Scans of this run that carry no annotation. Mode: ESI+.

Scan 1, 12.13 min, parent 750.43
226.95:3 693.35:6 694.34:3 709.38:100 710.38:45 711.38:44 712.38:18 713.39:4 747.50:8 748.52:7

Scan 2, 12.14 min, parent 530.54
58.39:4 85.55:3 133.06:4 158.96:11 161.02:4 161.09:3 226.95:30 227.96:4 286.99:5 291.16:3 326.89:4 356.04:4 362.92:6 390.42:4 411.55:4 431.92:3 472.44:4 498.91:4 504.82:4 518.67:5 528.55:12 530.53:100

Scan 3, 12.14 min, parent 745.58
226.95:5 233.08:3 251.09:7 272.71:3 308.15:5 309.14:3 391.18:3 470.34:3 523.25:5 572.39:3 632.42:3 633.43:8 634.42:3 653.33:5 687.49:4 693.35:8 709.38:100 710.38:7 742.51:4 743.52:3 745.55:30 745.84:4

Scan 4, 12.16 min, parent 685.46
102.84:3 130.17:4 214.90:4 275.07:3 320.95:3 324.93:4 336.22:3 337.19:3 348.21:3 356.22:3 362.93:4 401.13:3 484.20:3 498.92:3 577.35:3 586.79:3 667.51:3 683.51:6 683.58:4 685.35:4 685.44:100 685.63:4

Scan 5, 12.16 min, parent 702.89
147.11:14 158.96:39 184.10:8 189.16:11 226.95:100 289.01:8 289.10:15 292.02:10 294.94:15 345.16:22 362.93:32 379.16:9 401.23:12 417.20:22 421.19:11 430.92:68 431.92:9 432.91:10 498.90:24 566.89:13 700.54:9 702.88:12

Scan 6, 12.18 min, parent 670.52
81.55:1 137.09:1 158.97:3 226.95:2 294.93:1 316.11:1 334.12:2 337.25:1 362.93:2 428.24:3 430.90:2 446.25:13 447.26:5 558.38:21 559.38:9 560.38:3 634.87:1 635.45:1 638.75:1 667.82:1 670.50:100 670.66:1

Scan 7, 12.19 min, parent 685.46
53.44:5 158.96:4 173.15:5 207.06:5 216.93:4 226.95:15 284.84:4 335.22:8 336.22:4 356.08:4 430.93:5 461.84:5 516.02:5 575.47:5 634.89:4 681.47:5 682.62:9 682.70:5 683.44:6 683.50:4 685.44:100 685.53:6

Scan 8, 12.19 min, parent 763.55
158.96:23 178.71:16 224.09:12 226.95:41 265.11:18 294.95:12 407.22:13 430.91:17 535.32:12 536.32:13 624.87:13 647.45:24 648.45:25 649.45:18 650.46:14 651.41:13 695.51:13 759.58:67 760.59:100 761.53:26 761.58:71 763.54:77

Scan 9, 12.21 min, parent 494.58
85.06:1 158.97:1 212.08:1 214.25:1 226.20:1 226.95:4 270.32:2 271.32:1 362.93:1 364.23:1 429.24:1 430.90:1 434.78:1 453.26:1 478.57:1 492.44:1 492.50:1 492.98:1 494.32:1 494.56:100 494.78:1 494.91:1

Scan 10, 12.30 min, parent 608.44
268.96:10 282.31:16 350.34:10 401.96:9 404.92:7 413.80:9 492.09:8 508.54:24 521.58:9 522.57:8 571.34:10 604.41:8 604.49:8 605.42:8 605.49:15 606.38:8 606.46:8 606.52:8 606.62:13 608.42:100 608.60:14 608.66:15

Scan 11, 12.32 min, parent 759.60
218.93:7 228.13:6 242.51:6 299.25:6 302.14:9 317.18:6 320.16:8 473.31:6 515.44:6 631.80:6 644.41:8 647.45:21 648.46:14 756.53:31 756.71:6 757.02:25 757.55:28 757.62:8 757.96:6 758.01:7 759.57:100 759.83:6

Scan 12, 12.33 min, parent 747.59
206.10:2 251.09:4 309.13:2 521.31:3 622.18:2 633.43:5 634.43:4 635.44:4 650.74:2 653.31:2 666.55:3 693.33:8 695.37:3 709.38:100 710.38:43 711.38:35 712.39:2 734.39:3 745.56:8 745.82:3 747.50:3 747.57:14

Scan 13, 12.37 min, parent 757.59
226.95:4 302.14:4 320.10:5 320.15:5 403.25:5 432.23:9 493.00:4 515.38:14 516.39:4 535.33:6 544.94:4 562.39:4 627.42:4 645.44:17 646.46:4 647.45:22 648.46:5 697.52:7 698.02:4 712.39:8 713.39:5 757.57:100

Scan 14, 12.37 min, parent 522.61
198.21:3 207.42:3 235.68:3 252.88:2 255.29:3 268.30:3 270.31:8 271.32:2 282.33:2 283.31:3 334.65:2 371.37:3 385.88:3 393.00:3 506.53:3 506.80:3 514.48:3 519.33:3 520.31:3 520.58:11 522.60:100 522.78:3

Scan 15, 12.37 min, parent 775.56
82.15:8 158.96:9 226.95:12 283.08:9 297.02:8 337.20:9 382.15:9 418.03:8 507.17:11 533.26:9 551.28:8 576.26:8 663.42:28 663.60:9 719.47:14 771.57:8 773.04:10 773.54:8 773.87:8 775.54:100 775.63:9 775.83:10

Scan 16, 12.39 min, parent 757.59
158.96:5 302.12:5 320.15:6 423.19:5 431.26:8 488.37:7 515.38:15 517.39:5 533.31:5 535.33:11 536.32:7 584.39:5 645.44:15 646.44:8 647.45:17 648.45:11 648.46:10 649.45:7 712.38:20 713.38:11 755.69:7 757.57:100

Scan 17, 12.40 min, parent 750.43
233.09:3 635.45:8 636.45:7 653.32:6 654.31:4 685.44:3 693.35:6 694.36:3 695.35:4 709.25:4 709.38:100 710.39:54 710.51:3 711.38:44 712.39:16 713.38:4 746.57:3 747.58:31 747.85:3 748.58:21 750.40:3 750.58:3

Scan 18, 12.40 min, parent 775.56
158.96:10 186.14:7 221.12:6 228.96:6 247.07:8 267.09:8 269.09:7 360.95:7 417.01:8 499.90:7 575.43:8 601.38:7 663.40:21 665.42:9 719.46:10 729.52:6 748.74:7 757.84:6 772.85:7 773.36:7 773.59:18 775.54:100

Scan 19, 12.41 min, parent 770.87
151.08:24 158.97:73 221.05:24 226.95:100 228.08:26 245.20:26 261.09:24 281.13:26 291.02:23 291.20:27 346.16:23 362.92:72 430.91:65 473.09:26 489.45:24 498.90:72 499.90:33 566.90:51 634.88:50 663.41:48 702.87:28 713.57:27

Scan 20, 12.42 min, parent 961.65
146.12:20 224.10:10 275.12:11 303.12:24 331.12:12 332.14:11 349.13:33 362.93:13 370.16:11 388.18:17 405.19:16 406.19:11 423.21:16 789.48:18 842.57:10 898.62:14 901.60:13 902.60:18 957.66:13 958.66:86 959.67:100 961.62:75

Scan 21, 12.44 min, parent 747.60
160.96:6 226.97:4 248.14:5 251.09:4 411.20:5 430.92:4 523.32:6 635.45:17 636.46:5 693.35:6 694.35:4 694.48:4 709.38:100 710.01:4 710.39:47 711.38:29 743.56:5 745.55:6 747.40:5 747.50:4 747.57:78 747.85:6

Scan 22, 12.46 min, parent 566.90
46.94:10 69.08:12 123.04:10 140.22:9 154.70:10 158.97:53 160.97:9 219.09:9 226.95:100 227.95:9 261.11:9 268.13:9 294.94:25 295.94:12 298.91:11 362.92:95 366.89:9 430.91:67 498.90:12 564.57:13 564.62:12 566.62:20

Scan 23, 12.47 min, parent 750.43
158.97:5 226.95:8 430.92:4 523.27:4 636.45:6 637.46:6 685.46:5 693.34:12 694.34:7 695.34:6 709.38:100 710.38:43 711.38:52 712.38:18 713.38:7 746.57:6 747.57:25 747.85:9 748.57:26 748.67:7 750.40:5 750.59:4

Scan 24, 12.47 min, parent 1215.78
47.14:9 52.83:11 158.96:9 216.92:10 226.94:10 268.95:11 362.90:9 430.92:15 523.29:11 573.84:9 845.60:10 906.81:9 908.82:11 996.25:10 1042.83:9 1077.11:10 1111.31:12 1145.73:10 1213.39:9 1213.74:10 1213.80:10 1215.75:100

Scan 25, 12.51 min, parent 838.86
158.96:29 226.95:100 227.95:14 228.96:16 242.92:16 430.91:55 437.91:11 440.87:11 498.90:21 542.18:11 561.34:12 566.89:65 634.87:26 635.88:11 702.86:38 702.98:10 704.87:11 728.52:11 730.53:16 770.85:23 775.52:18 783.58:12

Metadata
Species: Cyanobacteria
Instrument: maXis
Preparation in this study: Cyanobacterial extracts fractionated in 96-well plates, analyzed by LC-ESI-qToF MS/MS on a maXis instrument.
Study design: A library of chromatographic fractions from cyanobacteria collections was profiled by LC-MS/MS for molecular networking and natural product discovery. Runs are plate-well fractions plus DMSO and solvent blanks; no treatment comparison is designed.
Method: LC-ESI-qToF MS/MS, maXis
Project: Cyanobacteria
